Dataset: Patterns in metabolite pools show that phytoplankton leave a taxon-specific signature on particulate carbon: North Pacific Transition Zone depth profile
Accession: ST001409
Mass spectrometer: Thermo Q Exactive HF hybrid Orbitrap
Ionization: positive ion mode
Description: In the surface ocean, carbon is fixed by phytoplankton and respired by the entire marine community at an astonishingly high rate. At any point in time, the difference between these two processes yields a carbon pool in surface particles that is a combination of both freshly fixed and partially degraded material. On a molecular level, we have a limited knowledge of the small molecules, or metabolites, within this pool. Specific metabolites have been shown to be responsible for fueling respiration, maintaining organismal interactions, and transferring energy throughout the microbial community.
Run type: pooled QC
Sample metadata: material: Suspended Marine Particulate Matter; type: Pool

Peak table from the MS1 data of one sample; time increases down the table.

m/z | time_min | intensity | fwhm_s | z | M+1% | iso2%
138.091 | 12.79 | 3.2e4 | 133 | - | - | -
166.071 | 12.80 | 1.4e5 | 207 | - | - | -
193.109 | 12.82 | 3.4e4 | 131 | - | - | -
238.067 | 12.83 | 1.1e5 | 9 | - | - | -
94.546 | 12.83 | 1.0e5 | 10 | - | - | -
88.040 | 12.83 | 6.2e4 | 10 | - | - | -
219.023 | 12.85 | 3.6e4 | 8 | - | - | -
277.013 | 12.85 | 3.2e4 | 5 | - | - | -
197.041 | 12.86 | 6.1e4 | 7 | - | - | -
219.098 | 12.86 | 3.4e4 | 9 | - | - | -
292.152 | 12.86 | 3.3e4 | 20 | - | - | -
179.093 | 12.88 | 3.4e4 | 70 | - | - | -
74.072 | 12.91 | 5.3e4 | 195 | - | - | -
371.101 | 12.91 | 3.8e4 | 89 | - | - | -
139.098 | 12.91 | 3.7e4 | 45 | - | - | -
99.092 | 12.91 | 3.7e4 | 70 | - | - | -
88.076 | 12.92 | 3.2e5 | 31 | - | - | -
187.144 | 12.92 | 7.3e4 | 25 | - | - | -
94.546 | 12.95 | 1.2e5 | 9 | - | - | -
83.015 | 12.95 | 4.0e4 | 183 | - | - | -
176.067 | 12.97 | 6.6e4 | 6 | - | - | -
60.056 | 12.97 | 3.8e4 | 50 | - | - | -
161.033 | 12.97 | 3.7e4 | 56 | - | - | -
115.051 | 12.97 | 3.4e4 | 77 | - | - | -
279.001 | 12.97 | 3.1e4 | 35 | - | - | -
587.750 | 13.01 | 3.5e4 | 27 | - | - | -
262.151 | 13.01 | 3.5e4 | 6 | - | - | -
498.951 | 13.04 | 3.4e4 | 39 | - | - | -
112.051 | 13.12 | 8.6e4 | 176 | - | - | -
210.087 | 13.14 | 5.5e4 | 27 | - | - | -
126.091 | 13.14 | 3.6e4 | 185 | - | - | -
122.007 | 13.18 | 1.5e5 | 102 | - | - | -
219.989 | 13.18 | 3.2e4 | 37 | - | - | -
100.113 | 13.20 | 7.3e4 | 133 | - | - | -
232.140 | 13.20 | 4.5e4 | 11 | - | - | -
191.093 | 13.20 | 3.5e4 | 153 | - | - | -
114.067 | 13.20 | 3.4e4 | 94 | - | - | -
277.140 | 13.21 | 3.5e4 | 6 | - | - | -
94.546 | 13.24 | 1.3e5 | 12 | - | - | -
540.211 | 13.26 | 7.5e4 | 86 | - | - | -
308.116 | 13.26 | 3.2e4 | 10 | - | - | -
440.117 | 13.26 | 3.1e4 | 9 | - | - | -
285.030 | 13.29 | 4.5e4 | 68 | - | - | -
267.062 | 13.31 | 1.2e5 | 8 | - | - | -
273.148 | 13.31 | 8.1e4 | 62 | - | - | -
125.045 | 13.31 | 7.9e4 | 209 | - | - | -
213.094 | 13.31 | 7.7e4 | 41 | - | - | -
226.047 | 13.31 | 7.0e4 | 10 | - | - | -
243.059 | 13.31 | 4.7e4 | 6 | - | - | -
311.051 | 13.31 | 4.2e4 | 7 | - | - | -
186.053 | 13.31 | 3.4e4 | 28 | - | - | -
180.070 | 13.31 | 3.2e4 | 6 | - | - | -
283.039 | 13.31 | 3.1e4 | 7 | - | - | -
223.057 | 13.32 | 7.4e4 | 6 | - | - | -
115.123 | 13.32 | 5.2e4 | 31 | - | - | -
373.962 | 13.32 | 4.4e4 | 56 | - | - | -
107.086 | 13.32 | 3.6e4 | 130 | - | - | -
98.985 | 13.32 | 3.5e4 | 22 | - | - | -
138.028 | 13.34 | 9.2e4 | 184 | - | - | -
608.089 | 13.34 | 4.1e4 | 9 | - | - | -
116.119 | 13.37 | 1.5e5 | 38 | - | - | -
373.094 | 13.37 | 4.9e4 | 79 | - | - | -
135.077 | 13.41 | 4.4e4 | 164 | - | - | -
325.043 | 13.43 | 5.6e4 | 10 | - | - | -
274.057 | 13.43 | 3.5e4 | 9 | - | - | -
94.546 | 13.44 | 1.0e5 | 18 | - | - | -
122.007 | 13.46 | 1.7e5 | 20 | 1 | 12 | -
223.075 | 13.47 | 4.3e4 | 10 | - | - | -
173.031 | 13.50 | 2.6e5 | 9 | - | - | -
277.053 | 13.50 | 6.7e4 | 7 | - | - | -
397.971 | 13.50 | 3.1e4 | 29 | - | - | -
167.068 | 13.52 | 1.4e5 | 207 | - | - | -
152.036 | 13.52 | 7.0e4 | 208 | - | - | -
127.025 | 13.52 | 7.0e4 | 7 | - | - | -
175.144 | 13.52 | 5.9e4 | 16 | - | - | -
167.007 | 13.52 | 4.4e4 | 88 | - | - | -
190.057 | 13.52 | 3.2e4 | 5 | - | - | -
64.065 | 13.60 | 3.7e4 | 117 | - | - | -
95.050 | 13.60 | 3.4e4 | 16 | - | - | -
94.546 | 13.61 | 1.3e5 | 26 | - | - | -
63.058 | 13.63 | 5.3e4 | 104 | - | - | -
183.037 | 13.63 | 3.3e4 | 10 | - | - | -
124.038 | 13.64 | 6.3e4 | 172 | - | - | -
105.034 | 13.64 | 3.7e4 | 207 | - | - | -
416.987 | 13.64 | 3.3e4 | 24 | - | - | -
277.088 | 13.64 | 3.1e4 | 114 | - | - | -
318.112 | 13.66 | 3.6e4 | 85 | - | - | -
143.067 | 13.67 | 1.1e5 | 109 | - | - | -
186.160 | 13.69 | 5.4e4 | 58 | - | - | -
130.098 | 13.69 | 3.3e4 | 68 | - | - | -
417.150 | 13.72 | 3.2e4 | 6 | - | - | -
84.012 | 13.75 | 5.0e4 | 145 | - | - | -
103.051 | 13.75 | 3.4e4 | 11 | - | - | -
74.061 | 13.76 | 1.7e5 | 54 | - | - | -
253.965 | 13.76 | 3.9e4 | 68 | - | - | -
333.082 | 13.78 | 3.9e4 | 61 | - | - | -
64.016 | 13.79 | 3.1e5 | 49 | - | - | -
200.042 | 13.79 | 9.6e4 | 142 | - | - | -
195.974 | 13.79 | 3.9e4 | 66 | - | - | -
276.093 | 13.79 | 3.2e4 | 96 | - | - | -
75.056 | 13.81 | 1.3e5 | 102 | - | - | -
274.057 | 13.82 | 3.5e4 | 59 | - | - | -
165.009 | 13.84 | 8.2e4 | 101 | - | - | -
227.018 | 13.86 | 6.3e4 | 99 | - | - | -
120.973 | 13.87 | 4.3e4 | 66 | - | - | -
167.082 | 13.92 | 3.6e4 | 31 | - | - | -
88.076 | 13.95 | 3.2e5 | 54 | - | - | -
226.022 | 13.95 | 5.8e4 | 92 | - | - | -
396.970 | 13.95 | 5.5e4 | 75 | - | - | -
183.098 | 13.99 | 6.7e4 | 174 | - | - | -
94.546 | 14.05 | 1.0e5 | 13 | - | - | -
172.133 | 14.05 | 5.3e4 | 47 | - | - | -
82.014 | 14.07 | 2.6e5 | 207 | - | - | -
314.002 | 14.08 | 9.7e4 | 142 | - | - | -
238.988 | 14.08 | 6.7e4 | 73 | - | - | -
126.041 | 14.08 | 6.7e4 | 176 | - | - | -
211.097 | 14.08 | 3.6e4 | 75 | - | - | -
544.939 | 14.08 | 3.2e4 | 28 | - | - | -
269.011 | 14.10 | 1.2e5 | 119 | - | - | -
542.941 | 14.10 | 4.7e4 | 71 | - | - | -
333.027 | 14.10 | 3.7e4 | 102 | - | - | -
225.021 | 14.12 | 2.1e5 | 170 | - | - | -
199.006 | 14.12 | 5.1e4 | 114 | - | - | -
352.980 | 14.12 | 3.5e4 | 68 | - | - | -
183.073 | 14.12 | 3.4e4 | 78 | - | - | -
221.023 | 14.16 | 1.1e5 | 71 | - | - | -
155.982 | 14.16 | 6.1e4 | 76 | - | - | -
140.004 | 14.16 | 4.4e4 | 143 | - | - | -
153.091 | 14.16 | 3.2e4 | 179 | - | - | -
100.025 | 14.18 | 1.2e5 | 168 | - | - | -
239.985 | 14.18 | 7.1e4 | 66 | - | - | -
134.118 | 14.18 | 3.5e4 | 69 | - | - | -
179.093 | 14.18 | 3.3e4 | 71 | - | - | -
207.073 | 14.19 | 7.7e4 | 94 | - | - | -
438.998 | 14.19 | 4.4e4 | 42 | - | - | -
271.008 | 14.19 | 3.9e4 | 93 | - | - | -
279.001 | 14.22 | 3.9e4 | 69 | - | - | -
122.007 | 14.24 | 2.0e5 | 45 | - | - | -
223.039 | 14.28 | 3.3e4 | 61 | - | - | -
192.062 | 14.30 | 2.3e5 | 208 | - | - | -
267.977 | 14.30 | 5.2e4 | 28 | - | - | -
227.526 | 14.31 | 3.3e4 | 10 | - | - | -
237.987 | 14.34 | 1.6e5 | 72 | - | - | -
140.021 | 14.34 | 9.1e4 | 183 | - | - | -
437.997 | 14.34 | 7.9e4 | 72 | - | - | -
284.988 | 14.34 | 3.2e4 | 94 | - | - | -
183.029 | 14.36 | 2.6e5 | 170 | - | - | -
203.150 | 14.36 | 1.9e5 | 17 | - | - | -
181.048 | 14.36 | 3.7e4 | 55 | - | - | -
201.039 | 14.37 | 1.1e5 | 170 | - | - | -
241.019 | 14.37 | 1.1e5 | 75 | - | - | -
163.033 | 14.37 | 8.7e4 | 75 | - | - | -
140.067 | 14.37 | 4.0e4 | 160 | - | - | -
219.989 | 14.37 | 4.0e4 | 72 | - | - | -
194.059 | 14.37 | 3.8e4 | 14 | - | - | -
328.978 | 14.37 | 3.8e4 | 28 | - | - | -
142.052 | 14.39 | 2.4e5 | 207 | - | - | -
153.033 | 14.39 | 8.5e4 | 177 | - | - | -
308.197 | 14.39 | 4.7e4 | 16 | - | - | -
270.012 | 14.39 | 3.9e4 | 66 | - | - | -
95.050 | 14.39 | 3.6e4 | 16 | - | - | -
119.069 | 14.39 | 3.2e4 | 28 | - | - | -
197.009 | 14.41 | 3.1e5 | 123 | - | - | -
211.097 | 14.41 | 4.1e4 | 14 | - | - | -
523.896 | 14.41 | 3.7e4 | 35 | - | - | -
239.021 | 14.42 | 3.0e5 | 116 | - | - | -
314.997 | 14.42 | 8.2e4 | 143 | - | - | -
182.024 | 14.44 | 5.5e4 | 126 | - | - | -
143.011 | 14.44 | 4.9e4 | 18 | - | - | -
439.995 | 14.44 | 4.6e4 | 115 | - | - | -
501.914 | 14.44 | 3.3e4 | 66 | - | - | -
498.951 | 14.45 | 3.3e4 | 72 | - | - | -
313.000 | 14.47 | 3.0e5 | 142 | - | - | -
231.983 | 14.47 | 1.1e5 | 74 | - | - | -
124.004 | 14.47 | 3.6e4 | 75 | - | - | -
122.007 | 14.50 | 1.6e5 | 5 | - | - | -
240.998 | 14.50 | 3.8e4 | 65 | - | - | -
87.092 | 14.51 | 1.1e5 | 12 | - | - | -
165.064 | 14.51 | 8.5e4 | 55 | - | - | -
284.004 | 14.54 | 1.5e5 | 4 | - | - | -
224.979 | 14.54 | 1.3e5 | 4 | - | - | -
348.967 | 14.54 | 9.9e4 | 3 | - | - | -
223.022 | 14.54 | 4.5e4 | 17 | - | - | -
266.007 | 14.54 | 3.4e4 | 35 | - | - | -
384.934 | 14.56 | 8.8e4 | 5 | - | - | -
282.279 | 14.57 | 3.1e5 | 478 | - | - | -
223.977 | 14.57 | 1.5e5 | 122 | - | - | -
399.911 | 14.57 | 5.1e4 | 4 | - | - | -
109.102 | 14.57 | 4.7e4 | 51 | - | - | -
284.295 | 14.57 | 3.2e4 | 119 | - | - | -
263.150 | 14.60 | 3.4e4 | 8 | - | - | -
181.122 | 14.60 | 3.2e4 | 26 | - | - | -
94.546 | 14.62 | 1.7e5 | 5 | - | - | -
881.987 | 14.62 | 8.9e4 | 12 | - | - | -
409.931 | 14.62 | 5.5e4 | 25 | - | - | -
278.179 | 14.62 | 5.3e4 | 15 | - | - | -
700.908 | 14.62 | 3.2e4 | 6 | - | - | -
116.001 | 14.63 | 2.2e5 | 28 | - | - | -
352.928 | 14.63 | 2.1e5 | 39 | - | - | -
462.978 | 14.63 | 1.4e5 | 15 | - | - | -
